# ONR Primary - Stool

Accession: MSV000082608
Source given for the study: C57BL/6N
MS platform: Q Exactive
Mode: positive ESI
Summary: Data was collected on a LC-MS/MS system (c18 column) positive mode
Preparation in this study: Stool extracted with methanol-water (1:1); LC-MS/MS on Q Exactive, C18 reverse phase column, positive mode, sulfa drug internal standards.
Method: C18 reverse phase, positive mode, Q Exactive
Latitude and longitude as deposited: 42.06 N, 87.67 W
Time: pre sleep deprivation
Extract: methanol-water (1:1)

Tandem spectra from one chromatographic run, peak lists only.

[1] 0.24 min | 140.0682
140.0682(100)
116.9720(84)
74.0967(70)
116.9659(62)
100.0244(29)
57.9353(19)
80.9452(17)
118.0349(11)
117.9699(10)
56.9653(9)
114.0888(7)
98.9615(7)
82.0140(5)
98.9554(5)
58.9332(4)
67.9352(4)

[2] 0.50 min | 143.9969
84.9598(100)
122.0193(51)
120.0237(34)
102.9703(20)
97.0077(15)
120.9808(8)
121.9663(5)

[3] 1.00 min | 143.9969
84.9598(100)
122.0193(37)
120.0236(29)
102.9703(19)
97.0077(11)
120.9809(7)

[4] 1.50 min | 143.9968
84.9598(100)
122.0192(43)
120.0236(32)
102.9702(21)
97.0076(13)
120.9808(8)

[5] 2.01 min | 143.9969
84.9598(100)
122.0193(56)
120.0237(41)
102.9703(19)
97.0077(16)
120.9809(7)
121.9663(5)
78.9972(4)

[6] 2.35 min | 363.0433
353.0601(100)
335.0490(37)
363.0443(37)
208.0393(27)
180.0441(7)
206.0631(6)
323.0556(5)
155.1658(5)
84.9598(4)

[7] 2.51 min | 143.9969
84.9598(100)
122.0192(78)
120.0236(59)
97.0076(21)
102.9702(19)
121.9662(7)
79.0181(7)
120.9806(7)
78.9972(5)
88.0232(5)
102.0132(4)

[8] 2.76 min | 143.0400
120.0236(100)
84.9598(48)
97.0076(23)
79.0181(12)
102.9702(10)
60.9582(7)
102.0129(7)
88.0233(5)
78.9972(5)

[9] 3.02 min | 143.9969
122.0193(100)
84.9598(95)
120.0237(69)
97.0077(30)
102.9703(21)
79.0180(14)
121.9662(14)
88.0232(8)
78.9972(6)
102.0130(6)
120.9809(5)
60.9581(5)

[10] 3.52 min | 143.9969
122.0192(100)
84.9598(75)
120.0236(64)
79.0180(26)
97.0076(25)
121.9662(14)
88.0232(14)
102.9701(14)
60.9581(7)
78.9972(6)
70.0128(5)
102.0131(4)
56.9652(4)

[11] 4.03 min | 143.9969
122.0192(100)
84.9598(65)
120.0236(54)
79.0181(25)
97.0076(23)
121.9661(23)
88.0232(14)
102.9702(14)
60.9581(8)
70.0128(5)
78.9972(5)
102.0130(5)
56.9652(4)

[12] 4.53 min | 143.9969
122.0193(100)
79.0181(57)
84.9598(50)
120.0237(41)
121.9662(32)
88.0233(26)
97.0077(20)
102.9703(12)
70.0130(11)
60.9581(8)
62.9294(7)
56.9652(5)

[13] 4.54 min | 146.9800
123.9645(100)
124.0150(57)
64.9277(27)
122.0192(17)
130.0289(15)
64.9553(14)
123.0232(8)
105.9537(7)
122.9690(6)
102.9897(5)
97.0077(5)

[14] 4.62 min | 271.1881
271.1887(100)
206.9294(11)
84.9599(11)
224.9405(8)
202.9646(6)
148.0525(6)
148.0408(6)
70.0497(6)

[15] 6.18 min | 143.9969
121.9662(100)
122.0193(47)
79.0181(42)
84.9598(22)
88.0233(22)
62.9295(18)
103.9556(9)
120.0237(8)
60.9581(7)
56.9652(7)
102.9704(6)
97.0075(6)
70.0130(6)

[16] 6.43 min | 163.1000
163.0978(100)
100.0243(70)
118.0351(26)
113.9639(21)
131.9742(13)
140.0299(11)
82.0139(9)
139.9821(8)
122.0717(6)
105.0334(5)
140.9725(5)
123.0792(4)
72.9374(4)
90.9478(3)
121.9573(3)
146.0706(3)

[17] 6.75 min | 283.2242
283.2240(100)
69.0701(10)
244.1498(7)
180.1094(7)
67.0350(5)

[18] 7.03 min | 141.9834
79.0181(100)
118.9674(63)
88.0232(57)
70.0129(17)
59.9308(12)
56.9653(11)
72.9376(8)
60.9582(8)
113.9637(7)
58.9611(5)
90.9476(4)

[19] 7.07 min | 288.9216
90.9767(100)
220.9349(14)
242.9057(11)
260.8937(7)

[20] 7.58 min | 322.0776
299.0614(100)
300.0617(18)
283.0309(12)
281.0503(11)

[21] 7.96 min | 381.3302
381.3300(100)
129.0478(29)
145.0427(23)
363.3199(7)
72.9066(6)
66.9168(5)

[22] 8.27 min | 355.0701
91.0574(100)
285.0096(53)
355.0708(37)
73.0471(35)
95.0159(18)
93.0367(16)
79.0211(13)
268.9791(12)
131.0887(11)
117.0729(11)
61.0108(10)
75.0264(8)
286.0093(7)
71.0857(6)
303.0207(5)

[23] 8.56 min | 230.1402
230.1420(100)
189.1136(12)
148.0864(11)
149.0820(8)
202.1932(7)
91.9098(6)
68.9213(5)

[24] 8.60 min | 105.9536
64.9276(100)
79.0546(5)

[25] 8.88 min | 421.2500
357.2086(100)
339.1990(24)
375.2190(12)
337.1836(11)
261.7700(9)
255.8706(7)
335.1682(7)
355.1884(6)

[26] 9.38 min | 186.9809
88.0216(100)
121.9663(88)
122.9644(80)
123.9644(37)
163.9873(13)
62.9294(11)
145.9804(9)
177.0662(9)
159.1566(9)
67.9671(9)

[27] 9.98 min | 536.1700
299.0616(100)
167.0556(35)
91.0574(20)
149.0452(17)
281.0512(12)
300.0623(11)
359.0304(11)
73.0470(10)
344.9762(9)
239.0948(8)
415.0362(7)
223.0643(6)
225.0432(5)
283.0305(4)

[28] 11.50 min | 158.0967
158.0965(100)
117.9596(21)
102.0915(12)
115.9649(5)
139.8838(5)
152.0541(5)
51.9665(5)
109.0316(5)
127.9320(4)
52.0466(4)

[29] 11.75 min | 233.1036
191.0923(100)
150.0663(77)
233.1016(76)
73.0287(73)
150.0776(40)
191.1306(35)
188.0932(33)
174.1030(30)
124.0868(29)
149.0825(29)
215.0934(23)
192.0894(23)
190.0943(21)
190.1100(19)
148.0871(18)
192.1131(16)
216.0776(15)
173.0828(14)
164.0824(13)
174.0664(13)
149.1076(13)
216.1139(12)

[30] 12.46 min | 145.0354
122.0193(100)
84.9599(42)
121.9663(15)
97.0077(10)
102.9703(7)
62.9296(4)
126.9553(4)
